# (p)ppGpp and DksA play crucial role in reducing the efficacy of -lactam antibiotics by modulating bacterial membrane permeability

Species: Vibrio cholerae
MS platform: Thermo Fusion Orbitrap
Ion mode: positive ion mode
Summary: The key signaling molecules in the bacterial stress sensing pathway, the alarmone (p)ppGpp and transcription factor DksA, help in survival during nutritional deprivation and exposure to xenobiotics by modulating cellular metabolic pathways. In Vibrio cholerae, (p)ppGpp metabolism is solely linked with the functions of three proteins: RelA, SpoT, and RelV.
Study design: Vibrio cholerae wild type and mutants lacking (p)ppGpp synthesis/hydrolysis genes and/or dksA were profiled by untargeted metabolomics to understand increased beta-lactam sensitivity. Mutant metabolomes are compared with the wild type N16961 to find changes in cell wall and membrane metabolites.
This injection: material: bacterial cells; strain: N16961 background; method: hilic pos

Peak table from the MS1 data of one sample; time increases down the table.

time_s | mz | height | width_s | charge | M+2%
321 | 694.3741 | 8.4e3 | 30 | - | -
321 | 124.9227 | 7.0e3 | 50 | - | -
323 | 320.7167 | 5.2e4 | 36 | - | -
323 | 322.7140 | 3.5e4 | 29 | - | -
323 | 486.5532 | 3.0e4 | 29 | - | -
323 | 134.0812 | 2.8e4 | 9 | - | -
323 | 162.0761 | 2.4e4 | 11 | - | -
323 | 392.6519 | 2.4e4 | 29 | - | -
323 | 306.8341 | 2.2e4 | 12 | - | -
323 | 194.9456 | 2.2e4 | 12 | - | -
323 | 542.5144 | 2.1e4 | 27 | - | -
323 | 232.9016 | 2.0e4 | 9 | - | -
323 | 452.6078 | 1.9e4 | 29 | - | -
323 | 466.5844 | 1.7e4 | 27 | - | -
323 | 216.9277 | 1.7e4 | 9 | - | -
323 | 380.7667 | 1.6e4 | 7 | - | -
323 | 482.5586 | 1.5e4 | 30 | - | -
323 | 268.8783 | 1.4e4 | 9 | - | -
323 | 170.8544 | 1.3e4 | 53 | - | -
323 | 290.8602 | 1.3e4 | 9 | - | -
323 | 213.8472 | 1.3e4 | 36 | - | -
323 | 364.7928 | 1.3e4 | 9 | - | -
323 | 308.8319 | 1.3e4 | 7 | - | -
323 | 363.7098 | 1.1e4 | 34 | - | -
323 | 230.0958 | 1.1e4 | 9 | - | -
323 | 361.7124 | 1.1e4 | 36 | - | -
323 | 692.3770 | 9.8e3 | 25 | - | -
323 | 366.7902 | 9.1e3 | 7 | - | -
323 | 188.1281 | 7.4e3 | 12 | - | -
323 | 416.6156 | 7.0e3 | 23 | - | -
323 | 268.8313 | 6.9e3 | 25 | - | -
323 | 511.5750 | 6.8e3 | 20 | - | -
323 | 75.0999 | 6.4e3 | 14 | - | -
323 | 571.5311 | 6.0e3 | 23 | - | -
323 | 349.7332 | 5.6e3 | 25 | - | -
324 | 246.7840 | 4.0e4 | 32 | - | -
324 | 96.9219 | 3.4e4 | 62 | - | -
324 | 396.6466 | 3.4e4 | 30 | - | -
324 | 208.1445 | 3.2e4 | 9 | - | -
324 | 248.7814 | 1.8e4 | 29 | - | -
324 | 380.6724 | 1.5e4 | 29 | - | -
324 | 840.6403 | 1.4e4 | 21 | - | -
324 | 156.9840 | 1.3e4 | 55 | - | -
324 | 448.5882 | 1.1e4 | 23 | - | -
324 | 302.7456 | 1.1e4 | 36 | - | -
324 | 845.5959 | 1.1e4 | 20 | - | -
324 | 824.6663 | 1.1e4 | 23 | - | -
324 | 801.7400 | 1.1e4 | 20 | - | -
324 | 306.7399 | 9.9e3 | 23 | - | -
324 | 859.5728 | 9.7e3 | 23 | - | -
324 | 333.1769 | 9.6e3 | 21 | - | -
324 | 864.5281 | 8.7e3 | 20 | - | -
324 | 803.7368 | 8.0e3 | 23 | - | -
324 | 178.1226 | 7.5e3 | 34 | - | -
324 | 525.2808 | 7.1e3 | 36 | - | -
324 | 885.4572 | 6.7e3 | 20 | - | -
324 | 155.1179 | 6.6e3 | 27 | - | -
324 | 430.6169 | 6.5e3 | 23 | - | -
324 | 175.1078 | 6.4e3 | 9 | - | -
324 | 504.5494 | 6.3e3 | 21 | - | -
324 | 841.6016 | 5.8e3 | 16 | - | -
326 | 244.7869 | 4.0e4 | 34 | - | -
326 | 189.1234 | 2.9e4 | 12 | - | -
326 | 408.6261 | 2.5e4 | 29 | - | -
326 | 434.3127 | 2.4e4 | 12 | - | -
326 | 414.2153 | 2.1e4 | 20 | - | -
326 | 376.2595 | 1.8e4 | 82 | - | -
326 | 886.5245 | 1.4e4 | 12 | - | -
326 | 562.4831 | 1.4e4 | 27 | - | -
326 | 189.8900 | 1.3e4 | 48 | - | -
326 | 222.7960 | 1.2e4 | 27 | - | -
326 | 317.1820 | 1.0e4 | 32 | - | -
326 | 676.4029 | 1.0e4 | 21 | - | -
326 | 416.2148 | 9.9e3 | 138 | - | -
326 | 446.5910 | 9.3e3 | 21 | - | -
326 | 123.0917 | 8.8e3 | 135 | - | -
326 | 345.7385 | 8.3e3 | 34 | - | -
326 | 622.4391 | 7.7e3 | 21 | - | -
326 | 419.6711 | 7.6e3 | 21 | - | -
326 | 228.8130 | 7.2e3 | 12 | - | -
326 | 497.5984 | 7.0e3 | 18 | - | -
328 | 473.2647 | 6.9e4 | 25 | 1 | -
328 | 199.1805 | 5.2e4 | 206 | 1 | -
328 | 239.1060 | 4.1e4 | 9 | - | -
328 | 138.0550 | 3.7e4 | 11 | - | -
328 | 453.1675 | 3.7e4 | 23 | 1 | -
328 | 164.1282 | 2.2e4 | 7 | - | -
328 | 277.0619 | 1.6e4 | 9 | - | -
328 | 246.1449 | 1.6e4 | 16 | - | -
328 | 118.1227 | 1.5e4 | 39 | - | -
328 | 530.5350 | 1.3e4 | 25 | - | -
328 | 223.9722 | 1.1e4 | 9 | - | -
328 | 316.1868 | 1.0e4 | 39 | - | -
328 | 474.5739 | 9.5e3 | 25 | - | -
328 | 279.1340 | 9.3e3 | 7 | - | -
328 | 347.1926 | 8.1e3 | 16 | - | -
328 | 370.6612 | 7.4e3 | 16 | - | -
328 | 374.6557 | 7.4e3 | 25 | - | -
330 | 148.0969 | 4.6e4 | 9 | - | -
330 | 517.1432 | 2.1e4 | 16 | - | -
